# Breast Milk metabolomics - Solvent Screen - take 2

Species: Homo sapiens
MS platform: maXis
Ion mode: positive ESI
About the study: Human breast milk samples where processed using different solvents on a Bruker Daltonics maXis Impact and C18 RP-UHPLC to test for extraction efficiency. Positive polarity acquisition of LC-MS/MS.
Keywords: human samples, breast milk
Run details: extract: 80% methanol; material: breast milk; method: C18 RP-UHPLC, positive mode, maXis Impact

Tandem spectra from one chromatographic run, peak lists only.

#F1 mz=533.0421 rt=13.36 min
W up to 15% | 125.0894	190.9334	240.1307	273.2021	290.3022	312.9617	313.7077	332.9991	365.9168	367.1261	381.0186	485.3369	488.2801	489.8329	495.0357	517.9391	530.3721	530.8543	531.4055
M 15 to 50% | 366.1259	531.3383
S over 50% | 365.1218

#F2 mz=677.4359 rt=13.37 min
W up to 15% | 115.0830	123.0496	147.0916	309.1146	325.0004	365.1204	405.1886	445.0608	447.0510	507.3645	509.2694	511.1890	530.9903	560.5676	607.4235	631.4381	640.9312	650.1595	655.4573	658.6524	675.4760
S over 50% | 677.4370

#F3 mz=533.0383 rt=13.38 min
W up to 15% | 97.9561	115.9701	213.0239	258.9633	311.2610	319.0072	342.1919	347.1099	365.8626	367.1186	368.1248	398.0889	438.1094	446.2737	473.3014	485.3181	501.8448	513.3287	531.3373	531.4031
M 15 to 50% | 366.1235
S over 50% | 365.1194

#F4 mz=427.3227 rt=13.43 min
W up to 15% | 64.9807	87.0567	90.9766	117.9634	169.0364	172.1236	227.1389	243.0605	248.9819	250.9401	290.9908	299.1626	312.2207	313.1277	324.3392	365.1200	366.0469	383.3007	386.9485	421.0414	424.0041
S over 50% | 427.3225

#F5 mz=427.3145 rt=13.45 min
W up to 15% | 98.0314	118.9585	131.0918	145.0998	147.0074	194.9644	197.1942	224.8869	231.0732	233.0265	252.0858	255.1377	272.9541	291.1715	341.2018	357.2349	361.1209	379.0895	381.3844
M 15 to 50% | 115.9680	142.0768
S over 50% | 427.3146

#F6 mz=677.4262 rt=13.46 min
W up to 15% | 158.9928	190.9080	270.2936	316.0409	343.1656	365.1228	366.1081	369.0238	441.1789	473.0520	511.0443	511.2061	543.3672	573.3728	574.3729	631.4103	632.4124	652.4681	673.9598	674.7652	675.4645
S over 50% | 677.4260

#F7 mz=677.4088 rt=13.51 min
W up to 15% | 158.9684	165.1252	181.9032	265.2214	273.9788	275.1152	337.0775	358.1499	402.8855	451.2027	473.2595	515.3264	527.4598	542.9934	632.4072	632.9016	640.9541	653.0546	673.6110	675.4403
M 15 to 50% | 365.1024
S over 50% | 677.4086

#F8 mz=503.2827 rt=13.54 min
W up to 15% | 117.9562	146.9117	158.9884	174.9752	177.0176	197.0017	247.1978	320.1378	336.9862	353.2272	367.1104	377.0110	415.2247	438.1946	457.3549	500.2836	501.3630
M 15 to 50% | 365.1042	366.1066	457.2798	458.2790
S over 50% | 503.2825

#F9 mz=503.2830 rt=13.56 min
W up to 15% | 151.0736	163.0044	166.0977	174.0381	195.0122	197.1194	198.0863	213.0130	226.1260	267.0836	357.2785	369.0335	425.8330	437.1966	441.7969	458.2843	477.3606	501.3699
M 15 to 50% | 457.2804	459.2840
S over 50% | 365.1049	503.2820

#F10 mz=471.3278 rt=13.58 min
W up to 15% | 90.9761	115.0781	115.9628	117.9535	132.9912	140.0684	185.8905	268.1206	292.0395	321.1669	353.2686	359.9508	388.9547	389.9865	394.7710	407.9680	425.2879	427.9723	444.2917	469.0827	469.3066
S over 50% | 471.3294

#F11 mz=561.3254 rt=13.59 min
W up to 15% | 115.9691	157.1116	183.0622	197.1107	225.0717	245.1145	254.1063	325.3344	357.0149	358.9482	363.0653	517.3189	549.3748	551.1235	559.7065
M 15 to 50% | 273.1504	485.2758	515.3204	516.3348
S over 50% | 559.3820	559.5167	561.3218

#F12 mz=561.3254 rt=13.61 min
W up to 15% | 139.0796	177.0126	226.1108	259.0260	293.3149	349.0405	412.7335	457.2722	469.3111	476.9865	477.9639	493.2171	496.9998	504.3297	549.3004	557.0948	557.6298
M 15 to 50% | 365.1057	515.3180	559.5166
S over 50% | 559.3825	561.3282

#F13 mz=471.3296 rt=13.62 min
W up to 15% | 115.9670	119.9570	134.9978	139.0749	146.0890	200.9812	220.9127	230.0377	241.0512	253.0174	306.9803	336.8661	336.9720	346.9526	404.7555	404.9835	408.0337	425.3198	427.2571	430.3157	469.3068
S over 50% | 471.3336

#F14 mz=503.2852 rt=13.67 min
W up to 15% | 115.9632	142.1517	205.0722	269.0077	273.1022	279.0045	282.9500	285.0606	305.0930	319.8122	335.0345	341.1902	363.9499	366.1088	437.1942	458.3196	463.0033	501.3406
M 15 to 50% | 399.2348	457.2794
S over 50% | 365.1067	503.2841

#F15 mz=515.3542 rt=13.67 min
W up to 15% | 107.9729	115.9696	148.1100	181.0444	184.9978	234.7876	256.2603	274.2664	278.9979	282.0845	283.2628	289.1803	300.9473	310.3098	354.1897	365.1873	413.2965	424.7639	446.9834	455.1320
M 15 to 50% | 365.1016
S over 50% | 515.3557

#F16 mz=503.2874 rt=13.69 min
W up to 15% | 107.0849	111.0439	117.9584	130.0309	132.9900	185.0419	187.9794	200.0735	237.0726	338.1617	348.0894	367.1175	383.0874	400.7929	434.3286	501.3383	501.3821
M 15 to 50% | 365.1082	366.1078	399.2434	457.2822
S over 50% | 503.2883

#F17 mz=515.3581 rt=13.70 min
W up to 15% | 117.0559	117.9567	125.9690	154.9401	177.0180	189.0193	191.0308	228.2340	270.1448	312.1102	341.0338	366.1316	381.8044	398.1428	456.2543	469.3151	470.3058	471.3152	494.8294	513.3359
M 15 to 50% | 365.1069
S over 50% | 515.3587

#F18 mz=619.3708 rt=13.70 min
W up to 15% | 115.9637	117.9675	119.9558	121.9563	159.9689	198.0848	230.0546	242.2846	291.2509	351.9554	387.1916	393.9767	415.2851	575.4728	609.8207	616.6784	617.4072
M 15 to 50% | 365.1061	573.3704	616.5911	617.5870
S over 50% | 619.3705

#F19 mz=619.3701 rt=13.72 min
W up to 15% | 113.0593	115.9609	184.8868	200.0668	247.2081	268.9879	301.0021	346.0468	365.1096	409.2082	438.7373	454.1693	540.0068	552.1242	573.3651	577.0350	594.4272	596.3870	617.4081	617.5961
M 15 to 50% | 616.5823
S over 50% | 619.3703

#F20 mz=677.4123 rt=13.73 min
W up to 15% | 168.0663	178.9080	191.9872	239.1573	245.7318	263.1182	269.0205	311.2978	313.9410	373.1661	383.0192	507.3803	509.1552	511.1465	542.9973	631.4067	640.4129	675.4395	675.5754	675.8777
M 15 to 50% | 365.1050
S over 50% | 677.4107

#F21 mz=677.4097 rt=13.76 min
W up to 15% | 87.0414	101.0733	164.9158	171.9642	173.9406	241.1127	242.2871	263.0567	365.1128	442.9641	477.2683	506.3537	510.4416	511.1593	573.3760	611.9822	644.2701	654.5693	675.3354	675.4515
M 15 to 50% | 631.3989
S over 50% | 677.4072

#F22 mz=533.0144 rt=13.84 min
W up to 15% | 105.0687	117.9598	158.9595	183.0248	205.1102	236.9807	299.1229	300.9824	320.7912	334.7986	347.0839	366.0620	367.1052	368.2408	382.8215	486.3203	490.9520	490.9917	531.3188	531.3405
M 15 to 50% | 366.1087
S over 50% | 365.1028

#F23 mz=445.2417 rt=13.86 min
W up to 15% | 178.9100	183.0580	199.0692	212.9623	224.9820	230.9792	236.9848	259.1346	278.9933	281.0225	309.0140	352.6707	354.2554	389.2054	399.2864	402.2035	428.3752	443.2899	443.3473
M 15 to 50% | 443.3120
S over 50% | 399.2346	445.2395

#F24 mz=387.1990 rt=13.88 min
W up to 15% | 88.0497	97.9580	115.9629	116.9949	160.1087	178.9609	183.0745	203.0583	225.1048	229.0471	246.1274	255.1154	256.1134	267.0186	271.1339	311.1080	317.1690	342.2021
M 15 to 50% | 283.1516	341.1952	385.2568
S over 50% | 387.1979

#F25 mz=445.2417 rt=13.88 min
W up to 15% | 132.9822	202.9705	209.9889	212.9695	238.0761	239.0187	250.9633	279.0008	280.0002	280.9872	299.1972	331.6764	341.1972	353.2280	371.2556	380.2032	400.2341	401.2441	432.8727
M 15 to 50% | 399.2337	443.3018
S over 50% | 445.2420

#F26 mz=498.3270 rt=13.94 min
W up to 15% | 54.9258	78.9164	87.0446	90.9740	131.0949	132.9886	158.9657	162.9963	170.9799	203.1312	205.0426	257.2974	308.2837	326.1303	333.0343	333.2085	345.8234	473.2633	495.5499
M 15 to 50% | 95.0848	366.1058
S over 50% | 365.1050

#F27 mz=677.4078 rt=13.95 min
W up to 15% | 84.0116	191.0261	233.1624	253.0390	262.9177	278.1270	416.0834	493.9625	507.0064	511.1613	511.3532	512.1650	531.3931	608.6860	632.4241	640.9030	652.4482	652.9674	669.8232
M 15 to 50% | 365.1052	675.4401
S over 50% | 677.4095

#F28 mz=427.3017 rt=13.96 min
W up to 15% | 90.9779	101.0672	142.1083	213.0065	235.8017	248.1956	266.0246	266.0668	270.8941	340.2710	341.2618	343.1926	347.0963	368.1354	379.2412	383.2314	386.2027	422.6950	425.2879	425.3600
M 15 to 50% | 190.9795
S over 50% | 427.2999
